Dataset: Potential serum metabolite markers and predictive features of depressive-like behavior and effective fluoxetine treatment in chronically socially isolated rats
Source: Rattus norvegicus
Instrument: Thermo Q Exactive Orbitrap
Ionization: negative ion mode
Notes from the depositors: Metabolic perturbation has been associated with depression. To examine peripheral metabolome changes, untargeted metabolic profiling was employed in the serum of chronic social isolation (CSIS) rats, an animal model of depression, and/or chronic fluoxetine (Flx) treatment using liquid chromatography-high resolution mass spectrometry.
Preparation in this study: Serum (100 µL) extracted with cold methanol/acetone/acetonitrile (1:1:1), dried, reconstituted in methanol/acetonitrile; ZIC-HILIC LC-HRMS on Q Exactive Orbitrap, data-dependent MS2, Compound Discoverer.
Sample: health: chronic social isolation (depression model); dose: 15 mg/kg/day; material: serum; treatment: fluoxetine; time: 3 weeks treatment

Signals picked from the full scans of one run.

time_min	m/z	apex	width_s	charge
7.49	418.027	5.1e4	13	-
7.49	89.046	5.0e4	20	-
7.49	188.094	4.4e4	23	-
7.49	167.018	4.3e4	10	-
7.49	127.089	4.1e4	13	-
7.49	269.088	3.8e4	30	-
7.49	187.943	3.3e4	30	-
7.49	481.236	2.2e4	20	-
7.54	810.530	3.9e5	13	1
7.54	429.083	2.9e5	13	-
7.54	162.042	1.3e5	23	-
7.54	288.620	7.7e4	20	-
7.54	290.034	4.7e4	10	-
7.54	485.267	2.8e4	16	-
7.54	330.029	2.3e4	30	-
7.54	132.031	2.3e4	10	-
7.60	129.057	4.9e5	23	-
7.60	250.739	4.7e5	20	-
7.60	285.708	3.1e5	10	-
7.60	252.737	3.0e5	20	-
7.60	287.705	2.4e5	10	-
7.60	294.065	2.3e5	13	-
7.60	248.741	2.1e5	20	-
7.60	435.252	1.1e5	23	1
7.60	283.710	1.0e5	10	-
7.60	786.530	1.0e5	10	-
7.60	201.822	9.5e4	29	-
7.60	89.035	7.5e4	39	-
7.60	199.824	7.2e4	26	-
7.60	788.544	5.2e4	16	-
7.60	254.734	4.0e4	20	-
7.60	152.995	2.6e4	23	-
7.65	433.236	5.8e5	20	1
7.65	333.653	5.7e5	13	-
7.65	258.982	5.1e5	23	-
7.65	89.028	4.7e5	56	-
7.65	260.980	4.4e5	23	1
7.65	196.029	3.9e5	13	-
7.65	327.660	3.5e5	13	-
7.65	288.975	3.0e5	20	1
7.65	392.021	2.5e5	16	-
7.65	286.977	2.5e5	20	-
7.65	390.023	2.4e5	20	-
7.65	161.010	1.7e5	29	-
7.65	186.944	1.3e5	20	-
7.65	306.678	1.1e5	20	-
7.65	184.946	1.1e5	20	-
7.65	277.758	9.5e4	20	-
7.65	178.845	9.1e4	20	-
7.65	265.852	7.8e4	20	-
7.65	99.010	6.1e4	59	-
7.65	345.019	6.1e4	13	-
7.65	275.760	5.9e4	16	-
7.65	267.850	5.7e4	20	-
7.65	374.064	5.3e4	20	-
7.65	253.002	5.1e4	13	-
7.65	93.010	5.0e4	46	-
7.65	308.676	4.8e4	20	-
7.65	203.820	4.7e4	16	-
7.65	251.004	4.2e4	16	-
7.65	396.036	4.1e4	13	-
7.65	301.788	4.0e4	13	-
7.65	381.784	3.9e4	16	-
7.65	398.034	3.7e4	16	-
7.65	135.031	3.7e4	39	-
7.65	215.770	3.4e4	13	-
7.65	319.781	3.4e4	13	-
7.65	110.001	2.3e4	29	-
7.65	240.936	2.0e4	16	-
7.71	182.826	5.4e5	20	-
7.71	261.007	4.4e5	10	-
7.71	220.767	4.0e5	23	-
7.71	537.162	3.9e5	16	1
7.71	513.162	3.5e5	13	1
7.71	78.916	3.2e5	13	-
7.71	409.236	1.8e5	20	1
7.71	304.680	1.2e5	20	-
7.71	489.162	1.2e5	13	-
7.71	378.603	9.5e4	13	-
7.71	491.160	8.0e4	13	-
7.71	228.972	7.3e4	23	-
7.71	301.683	7.0e4	13	-
7.71	260.768	6.5e4	13	-
7.71	80.897	5.8e4	13	-
7.71	309.111	5.5e4	16	-
7.71	206.068	5.4e4	20	-
7.71	296.704	5.3e4	13	-
7.71	517.175	4.9e4	13	-
7.71	146.907	4.8e4	13	-
7.71	150.999	4.0e4	115	-
7.71	515.177	3.6e4	13	-
7.71	100.005	2.9e4	49	-
7.71	74.173	2.3e4	13	-
7.71	198.962	2.3e4	16	-
7.71	159.042	2.1e4	23	-
7.71	233.931	1.2e4	33	-
7.76	371.775	5.5e5	10	-
7.76	375.771	5.2e5	10	-
7.76	278.818	4.4e5	10	-
7.76	272.824	4.3e5	10	-
